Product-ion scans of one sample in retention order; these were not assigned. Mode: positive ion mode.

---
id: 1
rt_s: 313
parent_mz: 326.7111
peak_mz: [70.0668,72.0824,86.0981,143.1199,155.0836,215.1419,216.1455,229.1577,244.1323,272.1637]
ab: [1.00,0.16,0.25,0.09,0.13,0.80,0.09,0.19,0.25,0.11]

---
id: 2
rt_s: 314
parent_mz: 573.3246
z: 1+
peak_mz: [70.0670,84.0827,86.0984,129.1046,136.0780,147.0789,203.1061,229.1584,233.1323,244.1331]
ab: [1.00,0.10,0.12,0.09,0.12,0.20,0.12,0.15,0.08,0.66]

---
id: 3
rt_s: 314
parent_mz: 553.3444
peak_mz: [70.0669,72.0825,84.0826,86.0983,129.1044,136.0779,147.0788,203.1059,229.1582,244.1328]
ab: [1.00,0.08,0.09,0.11,0.08,0.13,0.16,0.09,0.22,0.53]

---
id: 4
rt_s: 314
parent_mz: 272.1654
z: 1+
peak_mz: [70.0667,72.0823,86.0981,116.0724,155.0836,215.1418,216.1454,229.1575,244.1321,272.1635]
ab: [0.72,0.11,0.18,0.10,0.09,1.00,0.11,0.14,0.09,0.14]

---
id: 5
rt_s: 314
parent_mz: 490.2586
peak_mz: [70.0669,72.0826,84.0827,86.0983,110.0734,136.0780,147.0788,203.1060,229.1583,244.1329]
ab: [1.00,0.11,0.11,0.16,0.10,0.12,0.11,0.10,0.26,0.47]

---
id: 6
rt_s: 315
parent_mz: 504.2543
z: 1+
peak_mz: [70.0670,72.0826,84.0828,86.0984,129.1046,136.0781,147.0790,203.1061,229.1585,244.1332]
ab: [1.00,0.12,0.12,0.16,0.11,0.14,0.11,0.11,0.40,0.52]

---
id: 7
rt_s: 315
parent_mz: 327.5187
peak_mz: [70.0668,72.0824,86.0981,127.0886,155.0837,215.1419,216.1455,229.1577,244.1323,272.1637]
ab: [0.96,0.09,0.21,0.10,0.13,1.00,0.11,0.12,0.08,0.15]

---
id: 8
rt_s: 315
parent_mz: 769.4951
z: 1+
peak_mz: [70.0671,84.0828,86.0985,136.0782,147.0791,215.1429,233.1325,244.1335,385.2510,407.2333]
ab: [1.00,0.08,0.08,0.08,0.16,0.27,0.08,0.47,0.09,0.09]

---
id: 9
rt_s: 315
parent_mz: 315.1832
peak_mz: [70.0668,72.0825,84.0826,86.0982,127.0886,155.0838,215.1420,216.1455,229.1577,272.1635]
ab: [1.00,0.10,0.06,0.22,0.07,0.10,0.74,0.07,0.10,0.09]

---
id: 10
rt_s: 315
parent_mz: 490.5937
peak_mz: [70.0669,72.0826,84.0827,86.0983,110.0734,129.1045,136.0779,203.1059,229.1582,244.1329]
ab: [1.00,0.13,0.12,0.16,0.10,0.11,0.13,0.10,0.31,0.40]

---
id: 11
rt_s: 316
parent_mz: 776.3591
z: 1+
peak_mz: [70.0671,84.0828,86.0985,129.1047,203.1063,215.1429,244.1335,385.2511,407.2335,428.2213]
ab: [1.00,0.10,0.11,0.10,0.10,0.51,0.18,0.18,0.16,0.17]

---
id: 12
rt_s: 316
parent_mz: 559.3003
peak_mz: [70.0670,72.0826,84.0827,86.0984,110.0734,129.1045,136.0780,147.0789,229.1583,244.1330]
ab: [1.00,0.09,0.09,0.11,0.06,0.09,0.12,0.11,0.21,0.32]

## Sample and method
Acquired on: Q Exactive
Preparation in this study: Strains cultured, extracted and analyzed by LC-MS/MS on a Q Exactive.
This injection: run type: pooled QC
Data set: Tiny Earth JGI strains Batch 1
Repository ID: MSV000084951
